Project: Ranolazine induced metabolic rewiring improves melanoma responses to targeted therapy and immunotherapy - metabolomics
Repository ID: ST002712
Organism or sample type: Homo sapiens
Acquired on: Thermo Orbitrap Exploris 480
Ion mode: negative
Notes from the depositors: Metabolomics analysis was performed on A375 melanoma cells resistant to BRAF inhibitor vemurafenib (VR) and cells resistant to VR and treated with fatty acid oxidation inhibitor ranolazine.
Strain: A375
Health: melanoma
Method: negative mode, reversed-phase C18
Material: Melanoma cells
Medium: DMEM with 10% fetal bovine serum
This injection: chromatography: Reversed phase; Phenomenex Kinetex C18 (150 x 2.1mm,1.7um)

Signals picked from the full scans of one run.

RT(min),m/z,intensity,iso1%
0.80,414.007,1.4e5,-
0.80,611.943,1.3e5,-
0.80,722.939,1.2e5,-
0.80,599.934,9.6e4,-
0.80,952.887,9.5e4,-
0.80,750.960,8.7e4,-
0.80,674.929,8.6e4,-
0.80,518.967,4.9e5,-
0.80,666.942,4.0e5,28
0.80,346.974,2.1e5,-
0.80,755.953,2.0e5,-
0.80,142.996,1.7e5,-
0.80,868.925,1.6e5,-
0.80,538.964,1.6e5,-
0.80,592.954,1.5e5,-
0.80,504.971,1.5e5,-
0.80,614.928,1.4e5,-
0.80,660.932,1.3e5,-
0.80,621.947,1.2e5,-
0.80,693.946,1.2e5,-
0.80,654.921,1.1e5,-
0.80,640.936,1.1e5,-
0.80,734.930,1.0e5,-
0.80,727.940,1.0e5,-
0.80,480.933,9.9e4,-
0.80,936.913,9.7e4,-
0.80,884.899,9.2e4,-
0.80,726.932,9.1e4,-
0.80,389.291,8.5e4,-
0.80,171.028,8.4e4,-
0.80,347.020,8.3e4,-
0.80,787.928,8.2e4,-
0.80,565.951,7.3e4,-
0.80,524.968,6.4e4,-
0.81,278.987,2.0e5,-
0.81,854.909,1.8e5,-
0.81,616.944,1.8e5,-
0.81,586.955,1.7e5,-
0.81,591.947,1.7e5,-
0.81,234.981,1.4e5,-
0.81,772.907,1.3e5,-
0.81,551.953,1.2e5,-
0.81,625.941,1.2e5,-
0.81,645.937,1.1e5,-
0.81,386.943,1.1e5,-
0.81,662.909,9.5e4,-
0.81,681.937,9.3e4,-
0.81,644.928,9.2e4,-
0.81,497.963,9.1e4,-
0.81,623.923,8.2e4,-
0.81,534.941,1.6e5,-
0.81,600.913,1.3e5,-
0.81,559.941,6.6e4,-
0.81,760.926,6.4e4,-
0.82,516.952,3.5e5,23
0.82,638.947,2.0e5,-
0.82,706.935,1.4e5,-
0.82,330.943,1.4e5,-
0.82,592.926,1.0e5,-
0.82,127.051,7.5e4,-
0.82,697.911,6.2e4,-
0.82,878.871,5.6e4,-
0.82,464.959,2.9e5,-
0.82,262.955,2.5e5,-
0.82,652.927,1.3e5,-
0.82,682.916,1.0e5,-
0.82,454.930,7.2e4,-
0.82,870.884,7.1e4,-
0.82,399.980,6.9e4,-
0.82,586.898,6.4e4,-
0.82,692.919,6.1e4,-
0.83,622.916,1.7e5,-
0.83,369.980,9.9e4,-
0.83,714.865,7.5e4,-
0.83,398.930,5.9e4,-
0.83,774.922,5.8e4,-
0.83,668.901,5.8e4,-
0.83,796.868,5.7e4,-
0.83,706.877,5.4e4,-
0.83,80.917,5.4e4,-
0.83,664.926,5.3e4,-
0.83,104.954,5.1e4,-
0.83,584.939,3.5e5,-
0.83,502.936,3.1e5,-
0.83,556.944,2.1e5,-
0.83,504.952,2.0e5,-
0.83,624.932,1.7e5,-
0.83,608.900,1.6e5,27
0.83,690.903,1.4e5,-
0.83,580.905,9.6e4,-
0.83,490.915,6.5e4,-
0.83,602.929,6.3e4,-
0.83,574.909,6.1e4,-
0.83,529.940,5.4e4,-
0.83,638.889,5.1e4,-
0.83,582.922,5.1e4,-
0.84,304.940,9.3e4,-
0.84,657.918,9.1e4,-
0.84,648.893,8.3e4,-
0.84,543.937,7.9e4,-
0.84,810.883,6.4e4,-
0.84,604.866,6.3e4,-
0.84,436.964,4.4e5,-
0.84,316.984,3.1e5,-
0.84,382.956,2.6e5,-
0.84,570.924,1.6e5,-
0.84,532.926,9.8e4,-
0.84,528.913,9.2e4,-
0.84,99.008,8.1e4,-
0.84,610.916,7.5e4,-
0.84,730.896,7.3e4,-
0.84,686.869,5.4e4,-
0.84,354.961,4.5e5,-
0.84,344.958,2.8e5,-
0.84,518.910,1.3e5,-
0.84,452.938,1.2e5,-
0.84,498.902,7.5e4,-
0.84,632.862,7.2e4,-
0.84,596.920,6.6e4,-
0.84,111.020,6.3e4,-
0.84,128.981,6.3e4,-
0.84,624.874,6.0e4,-
0.85,434.949,3.6e5,-
0.85,542.929,1.7e5,-
0.85,384.951,1.4e5,-
0.85,302.948,1.3e5,-
0.85,519.971,6.6e4,-
0.85,170.080,5.1e4,-
0.85,135.031,1.2e5,-
0.85,520.926,7.7e4,-
0.85,564.874,7.6e4,-
0.85,566.890,7.3e4,-
0.86,157.123,6.7e5,-
0.86,338.930,2.2e5,-
0.86,248.939,1.3e5,-
0.86,243.062,1.2e5,-
0.86,122.968,5.3e4,-
0.87,488.920,1.2e5,-
0.87,406.917,9.9e4,-
0.87,164.978,9.5e4,-
0.87,450.923,8.1e4,-
0.87,594.885,6.4e4,-
0.87,220.945,1.3e5,-
0.87,540.913,1.2e5,-
0.87,84.028,9.0e4,-
0.87,522.863,6.3e4,-
0.87,482.871,6.1e4,-
0.88,352.945,4.2e5,-
0.88,310.935,2.3e5,-
0.88,474.941,1.6e5,-
0.88,526.897,1.4e5,-
0.88,370.935,9.0e4,-
0.88,288.932,8.1e4,-
0.88,252.083,8.0e4,-
0.88,176.984,7.7e4,-
0.88,676.888,7.3e4,-
0.88,436.907,7.3e4,-
0.88,262.929,5.3e4,-
0.88,408.912,5.1e4,-
0.88,272.958,4.0e5,-
0.88,97.041,2.8e5,-
0.88,420.933,2.8e5,-
0.88,392.938,2.0e5,-
0.88,422.949,1.7e5,-
0.88,94.981,1.5e5,-
0.88,458.910,1.2e5,-
0.88,152.978,1.0e5,-
0.88,372.927,6.6e4,-
0.88,290.924,6.0e4,-
0.88,287.977,5.1e4,-
0.88,378.922,1.4e5,-
0.88,200.955,8.0e4,-
0.88,512.882,6.3e4,-
0.88,206.929,6.1e4,-
0.88,476.899,5.4e4,-
0.88,230.947,5.1e4,-
0.89,300.953,2.1e5,-
0.89,100.986,2.0e5,-
0.89,270.942,4.2e5,-
0.89,188.939,1.1e5,-
0.90,182.989,1.6e5,-
0.90,227.401,1.5e5,-
0.90,460.925,1.3e5,-
0.90,71.014,9.9e4,-
0.90,444.894,9.1e4,-
0.90,222.937,7.7e4,-
0.90,400.868,6.7e4,-
0.90,550.858,6.1e4,-
0.90,344.932,5.8e4,-
0.90,446.910,5.8e4,-
0.90,190.955,3.3e5,-
0.90,376.907,1.3e5,-
0.90,244.963,9.7e4,-
0.90,334.896,7.1e4,-
0.90,416.899,6.5e4,-
0.90,484.886,6.1e4,-
0.90,326.909,5.4e4,-
0.90,490.936,5.4e4,-
0.91,228.932,2.0e5,-
0.91,296.919,9.2e4,-
0.91,294.904,6.8e4,-
0.91,362.891,5.6e4,-
0.91,268.924,5.3e4,-
0.91,340.945,1.2e5,-
0.91,258.942,9.5e4,-
0.92,162.960,2.5e5,-
0.92,116.972,2.1e5,-
0.92,368.919,8.2e4,-
0.93,408.933,6.1e4,-
0.93,142.020,6.4e5,-
0.93,84.991,5.5e5,-
0.93,99.009,7.2e4,-
0.93,302.969,6.0e4,-
0.94,218.950,2.0e5,-
0.94,256.927,1.3e5,-
0.94,324.914,7.1e4,-
0.95,96.009,5.2e4,-
0.96,65.015,8.8e4,-
0.96,76.988,6.6e4,-
0.98,101.024,3.1e5,-
0.98,162.893,5.8e4,-
1.00,141.014,8.2e4,-
1.00,68.014,3.1e5,-
1.01,368.940,6.6e4,-
1.02,142.020,5.5e5,-
1.03,267.074,2.1e5,10
1.03,84.991,3.9e5,-
1.04,87.009,1.9e5,-
1.04,303.961,6.6e4,-
1.05,201.026,1.7e5,8
1.05,283.029,5.1e4,-
1.05,317.977,1.1e5,-
1.06,166.994,3.5e5,-
1.07,75.009,3.5e5,-
1.07,91.030,6.7e4,-
1.07,141.021,7.3e4,-
1.08,164.072,2.1e5,-
1.08,101.061,1.5e5,-
1.09,68.014,3.6e5,-
1.09,109.041,1.3e5,-
1.10,86.025,2.2e5,-
1.10,313.079,6.1e4,-
1.10,107.025,5.5e4,-
1.11,316.979,7.8e4,-
1.12,227.400,7.8e4,-
1.12,234.976,5.5e5,-
1.13,75.009,4.0e5,-
1.13,74.025,3.4e5,-
1.13,232.059,5.2e4,-
1.14,246.075,5.4e4,-
1.14,115.040,2.2e5,-
1.15,227.398,6.5e4,-
1.16,99.006,6.4e5,-
1.16,89.024,4.8e5,-
1.16,142.020,3.4e5,-
1.16,217.003,3.0e5,8
1.16,98.025,2.8e5,-
1.16,97.041,2.1e5,-
1.16,113.036,1.5e5,-
1.16,85.004,1.4e5,-
1.16,84.009,1.0e5,-
1.16,127.040,9.1e4,-
1.16,136.052,6.1e4,-
1.16,299.006,5.3e4,-
1.16,74.025,3.2e5,-
1.16,109.041,1.5e5,-
1.18,75.009,4.0e5,-
1.18,125.036,5.4e4,-
1.18,99.006,5.5e5,-
1.18,98.025,3.1e5,-
1.18,86.025,2.3e5,-
1.18,109.041,1.5e5,-
1.19,142.020,2.9e5,-
1.19,92.025,9.5e4,-
1.19,87.020,6.7e4,-
1.20,86.025,2.2e5,-
1.21,98.025,2.9e5,-
1.21,87.009,2.2e5,-
1.22,74.025,3.0e5,-
1.22,155.002,9.4e4,-
1.22,75.009,4.1e5,-
1.25,115.040,2.1e5,-
1.25,102.957,8.9e4,-
1.25,87.009,2.0e5,-
1.26,116.035,1.0e5,-
1.27,74.025,3.5e5,-
1.27,75.009,5.0e5,-
1.27,86.025,2.3e5,-
1.27,69.009,1.2e5,-
1.27,227.401,5.5e4,-
1.29,74.025,3.3e5,-
1.29,85.004,1.6e5,-
1.30,99.006,4.0e5,-
1.30,117.929,1.0e5,-
1.31,115.076,1.5e5,-
1.31,99.009,8.5e4,-
1.31,115.040,2.4e5,-
1.31,129.056,2.2e5,-
1.32,164.072,4.2e5,-
1.33,86.025,2.3e5,-
1.34,117.929,1.1e5,-
1.34,89.024,4.9e5,-
1.34,102.020,5.2e4,-
1.34,115.040,2.1e5,-
1.35,87.009,1.9e5,-
1.35,194.906,2.8e5,-
1.35,113.036,1.5e5,-
1.36,98.025,3.0e5,-
1.37,121.030,2.4e5,-
1.39,96.960,8.6e4,-
1.40,145.963,1.8e5,-
1.41,87.009,2.1e5,-
1.42,115.040,2.2e5,-
1.42,72.993,1.4e5,-
1.42,98.025,3.1e5,-
1.42,84.991,1.8e5,-
1.42,117.019,9.6e4,-
1.43,74.025,3.5e5,-
1.43,115.051,3.1e5,6
1.43,194.906,2.8e5,-
1.43,87.009,2.1e5,-
1.45,194.906,2.8e5,-
1.45,129.056,2.1e5,-
1.46,89.024,4.7e5,-
1.46,115.040,2.2e5,-
1.46,99.009,5.6e4,-
1.46,98.025,2.7e5,-
1.48,98.025,2.8e5,-
1.49,234.976,5.6e5,-
1.49,117.929,1.1e5,-
1.50,87.009,2.0e5,-
1.52,177.968,1.5e5,-
1.52,98.025,2.9e5,-
1.52,194.906,2.9e5,-
1.53,121.030,2.4e5,-
1.53,97.041,2.0e5,5
1.54,115.040,2.3e5,-
1.54,86.025,2.1e5,-
1.54,87.045,1.1e5,-
1.54,145.963,2.0e5,-
1.54,157.087,1.7e5,-
1.56,74.025,3.2e5,-
1.56,143.108,1.9e5,-
1.57,143.108,1.8e5,-
1.57,202.987,1.4e5,8
1.58,98.025,2.9e5,-
1.58,134.895,7.2e4,-
1.58,302.963,5.8e4,-
1.60,143.108,2.0e5,-
1.60,87.009,1.9e5,-
1.60,194.906,1.9e5,-
1.61,115.040,2.2e5,-
1.62,96.970,1.9e5,-
1.63,236.971,3.4e5,-
1.63,117.929,1.1e5,-
1.64,86.025,2.2e5,-
1.64,143.108,2.0e5,-
1.64,87.045,1.2e5,-
1.65,235.974,6.9e5,1
1.65,221.958,1.7e5,-
1.65,174.955,1.2e5,-
1.65,238.969,5.4e4,-
1.65,176.950,5.2e4,-
1.65,145.963,2.2e5,-
1.65,113.024,8.6e4,-
1.65,99.009,7.2e4,-
1.66,103.004,5.7e4,-
1.67,74.025,3.2e5,-
1.67,98.025,2.8e5,-
1.67,85.004,1.3e5,-
1.68,143.991,5.1e4,-
1.68,86.025,2.0e5,-
1.68,97.041,1.7e5,-
1.70,87.009,2.1e5,-
1.70,115.040,2.5e5,7
1.70,132.923,5.6e4,-
1.71,222.956,7.4e4,-
1.72,98.025,2.8e5,-
1.72,157.051,1.4e5,-
1.72,227.401,5.2e4,-
1.73,74.025,3.2e5,-
1.73,157.087,2.0e5,-
1.73,113.036,1.4e5,-
1.73,211.061,5.1e4,-
1.73,177.968,1.8e5,-
1.73,127.076,8.6e4,-
1.73,169.051,5.9e4,-
1.73,125.061,5.6e4,-
1.74,220.960,1.5e5,-
1.74,95.025,1.4e5,-
1.74,391.571,1.2e5,-
1.74,171.066,7.7e4,-
1.74,245.103,3.4e5,12
1.74,213.077,1.9e5,10
1.74,326.111,1.1e5,-
1.74,312.095,1.0e5,-
1.74,123.045,7.9e4,-
1.74,167.035,7.5e4,-
1.74,233.103,6.6e4,-
1.74,266.089,5.1e4,-
